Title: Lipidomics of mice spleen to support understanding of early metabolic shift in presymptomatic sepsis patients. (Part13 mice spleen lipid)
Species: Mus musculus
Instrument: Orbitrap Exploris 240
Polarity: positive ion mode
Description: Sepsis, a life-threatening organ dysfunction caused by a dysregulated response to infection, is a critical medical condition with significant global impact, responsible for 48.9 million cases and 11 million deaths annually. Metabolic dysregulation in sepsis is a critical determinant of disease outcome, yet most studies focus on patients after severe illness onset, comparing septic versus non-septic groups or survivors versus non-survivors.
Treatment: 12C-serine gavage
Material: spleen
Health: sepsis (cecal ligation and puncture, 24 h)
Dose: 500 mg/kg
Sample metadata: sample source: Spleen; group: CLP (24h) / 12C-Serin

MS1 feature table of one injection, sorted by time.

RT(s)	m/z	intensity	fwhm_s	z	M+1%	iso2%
673	1072.234	3.1e5	22	-	-	-
674	838.632	1.0e6	23	1	51	15
674	824.616	6.5e5	13	1	51	-
676	778.573	1.2e6	27	1	49	-
685	855.150	4.2e5	11	1	77	78
685	817.193	3.1e5	9	1	69	63
686	862.251	6.8e5	9	-	-	-
686	863.252	6.1e5	9	1	83	44
687	712.289	7.3e5	10	1	64	46
687	858.148	2.1e5	10	-	-	-
691	772.621	1.8e6	19	1	49	13
692	755.579	3.1e5	13	-	-	-
694	754.575	6.6e5	13	-	-	-
695	658.541	4.1e5	16	1	48	-
696	984.237	4.8e5	12	1	91	84
696	864.648	2.4e5	19	1	54	19
697	663.496	2.3e5	16	-	-	-
697	822.637	5.5e5	16	1	53	15
699	774.253	2.3e5	20	1	72	55
702	665.461	3.1e5	12	-	-	-
702	762.601	2.6e5	14	1	53	-
703	1101.266	3.7e5	18	1	94	-
703	660.556	2.1e5	11	1	50	-
703	764.573	3.1e5	15	-	-	-
704	702.544	1.6e6	15	1	44	-
704	781.592	2.2e5	15	-	-	-
705	708.512	1.3e6	13	-	-	-
705	722.528	7.8e5	13	1	49	29
705	1100.266	3.7e5	18	-	-	-
705	794.569	1.1e6	11	1	51	17
705	800.616	6.2e5	14	1	50	15
705	1103.265	2.3e5	19	1	55	-
706	780.590	3.7e5	16	-	-	-
707	709.515	7.4e5	13	-	-	-
707	1072.234	2.9e5	16	1	85	81
708	770.570	2.2e6	12	1	48	13
709	1044.204	1.2e6	17	1	101	93
709	924.270	6.4e5	3	1	84	70
709	681.484	5.6e5	3	-	-	-
709	786.602	4.5e5	3	1	46	-
709	760.586	4.1e5	3	-	-	-
709	810.602	3.4e5	3	-	-	-
709	850.251	2.7e5	3	-	-	-
709	851.252	2.4e5	3	1	84	-
709	750.559	2.4e5	17	-	-	-
713	684.557	3.3e5	13	1	46	-
715	689.514	2.3e5	10	1	48	-
715	705.486	2.2e5	13	1	64	-
715	796.524	2.2e5	13	1	51	-
716	774.540	7.5e5	13	-	-	-
716	790.509	2.3e5	13	-	-	-
716	858.493	2.1e5	12	1	51	-
718	775.544	3.8e5	12	-	-	-
721	788.269	3.1e5	11	1	71	-
723	785.653	1.3e6	13	-	-	-
723	864.648	2.1e5	15	1	50	-
725	778.575	1.7e6	13	1	53	-
725	1012.268	9.9e5	10	-	-	-
725	786.656	6.3e5	13	-	-	-
725	1015.267	4.9e5	9	-	-	-
725	728.560	3.5e5	25	1	50	12
725	1042.298	3.2e5	13	-	-	-
726	782.570	4.4e5	12	1	57	-
726	848.654	2.8e5	13	1	55	21
727	1005.166	2.5e5	11	1	100	92
727	1040.299	3.5e5	13	1	91	-
727	1026.281	3.1e5	11	1	87	77
727	704.559	2.2e5	17	1	49	-
727	1043.299	2.0e5	13	1	56	21
728	1013.269	8.4e5	11	1	93	-
729	909.239	7.7e5	12	1	83	-
729	1016.266	2.3e5	10	1	58	-
731	908.239	8.6e5	12	-	-	-
731	911.238	3.8e5	11	1	52	24
731	784.582	3.9e5	15	1	44	-
731	765.611	2.7e5	13	-	-	-
733	1103.265	3.1e5	12	1	58	-
733	1072.234	2.3e5	11	1	87	98
735	1044.203	1.2e6	12	1	98	96
735	1100.266	5.2e5	13	1	106	91
736	741.266	4.1e5	10	1	67	32
737	610.221	7.7e5	13	1	53	39
737	740.265	5.1e5	11	-	-	-
737	1134.254	2.5e5	12	1	104	-
744	834.259	2.4e5	15	1	73	67
749	662.572	2.4e5	14	1	57	-
750	668.263	5.9e5	10	-	-	-
750	833.651	5.4e5	14	-	-	-
750	670.264	2.6e5	9	-	-	-
751	728.559	8.1e5	12	1	50	16
752	790.623	1.4e6	26	1	21	-
752	754.575	1.3e6	13	1	57	15
752	634.541	9.5e5	14	1	45	11
752	639.496	6.7e5	12	1	49	11
752	655.470	5.1e5	12	-	-	-
752	1100.266	3.1e5	14	-	-	-
752	899.295	2.3e5	10	-	-	-
752	734.606	2.2e5	14	-	-	-
753	934.329	4.7e5	11	1	74	56
753	669.264	3.6e5	11	-	-	-
754	920.330	1.1e6	10	1	83	79
754	948.361	9.1e5	12	1	82	76
754	834.656	3.1e5	12	-	-	-
754	202.078	1.0e6	15	-	-	-
754	933.324	4.5e5	10	-	-	-
754	810.599	4.2e5	26	-	-	-
754	919.309	2.1e5	9	-	-	-
754	203.086	2.1e5	12	-	-	-
755	1101.265	3.5e5	12	1	103	68
756	785.653	6.8e5	14	1	51	17
759	964.301	5.9e5	10	1	90	78
760	780.591	2.9e5	14	1	71	-
765	1016.266	3.7e5	13	-	-	-
766	1040.299	2.0e6	12	1	97	97
766	1006.167	2.8e5	11	-	-	-
767	1027.284	5.1e5	11	1	86	57
767	818.279	5.2e5	12	1	77	64
767	1007.166	3.0e5	11	1	62	-
768	742.196	4.1e5	11	-	-	-
769	718.295	4.5e5	13	1	38	22
769	741.195	5.1e5	11	-	-	-
769	818.565	3.4e5	13	1	52	-
769	743.194	3.1e5	11	-	-	-
770	798.592	6.7e5	13	-	-	-
770	615.495	2.0e5	12	-	-	-
771	660.555	7.0e5	17	1	47	-
771	665.508	4.0e5	16	1	48	12
775	639.640	2.3e5	11	1	44	-
776	566.551	5.6e5	12	1	40	-
776	548.540	2.8e5	13	1	45	-
777	588.533	2.7e5	11	1	39	-
777	865.652	3.3e5	17	-	-	-
779	864.648	6.8e5	22	-	-	-
779	838.633	4.6e5	17	-	-	-
782	1005.167	5.0e5	7	1	92	98
783	989.187	3.2e5	7	-	-	-
783	1026.283	7.4e5	8	1	88	83
783	991.187	4.0e5	7	1	62	37
783	968.210	3.3e5	7	-	-	-
784	1012.268	1.6e6	7	1	97	90
784	990.188	3.7e5	7	-	-	-
784	967.211	2.7e5	7	-	-	-
785	815.636	9.0e5	16	-	-	-
785	1073.236	4.4e5	7	1	75	56
785	1072.235	3.8e5	6	-	-	-
785	720.554	3.5e5	7	1	36	-
785	1048.202	4.7e5	8	1	36	-
786	908.238	8.3e5	6	1	84	77
786	510.524	2.3e5	5	1	38	-
787	274.274	2.0e5	151	-	-	-
787	716.438	2.0e5	11	-	-	-
787	638.572	1.1e6	5	1	50	-
787	652.588	9.1e5	5	1	52	-
787	1190.316	4.7e5	6	-	-	-
787	1208.003	4.5e5	3	1	81	-
787	313.274	3.0e5	4	-	-	-
787	1053.281	2.6e5	4	-	-	-
787	484.385	2.6e5	10	-	-	-
787	337.274	2.4e5	5	-	-	-
787	677.466	2.1e5	4	-	-	-
787	1254.190	2.0e5	4	1	120	-
787	835.617	2.0e5	5	-	-	-
788	834.257	4.6e5	4	-	-	-
788	575.503	3.1e5	5	-	-	-
788	1193.316	2.9e5	6	1	70	-
788	1312.249	2.9e5	3	-	-	-
788	766.573	2.5e5	5	-	-	-
788	666.604	2.4e5	3	-	-	-
788	1059.259	2.0e5	5	-	-	-
788	1164.288	2.0e5	5	1	54	-
789	802.287	4.2e5	3	-	-	-
789	795.184	4.2e5	3	-	-	-
789	804.286	2.4e5	3	-	-	-
789	600.468	2.3e5	6	-	-	-
789	651.146	7.3e5	4	1	56	-
789	876.641	3.8e5	2	-	-	-
790	468.389	3.8e5	8	-	-	-
790	1194.219	9.4e5	3	-	-	-
790	778.576	8.1e5	11	-	-	-
790	1082.302	8.0e5	5	-	-	-
790	783.326	6.4e5	9	2	84	-
791	1073.186	2.1e6	3	-	-	-
791	840.649	2.0e6	6	1	58	-
791	810.597	1.5e6	4	2	62	-
791	1099.320	1.4e6	5	-	-	-
791	781.576	1.4e6	5	-	-	-
791	752.554	1.3e6	4	1	53	-
791	803.590	1.3e6	5	-	-	-
791	268.979	1.1e6	4	-	-	-
791	724.533	1.0e6	6	-	-	-
791	859.627	9.4e5	7	-	-	-
791	806.254	8.7e5	5	-	-	-
791	814.347	8.4e5	9	-	-	-
791	482.405	8.3e5	8	-	-	-
791	308.026	8.1e5	3	-	-	-
791	770.943	7.8e5	5	-	-	-
791	750.558	7.7e5	67	-	-	-
791	227.450	7.6e5	3	-	-	-
791	778.618	7.4e5	4	-	-	-
791	285.010	6.7e5	3	-	-	-
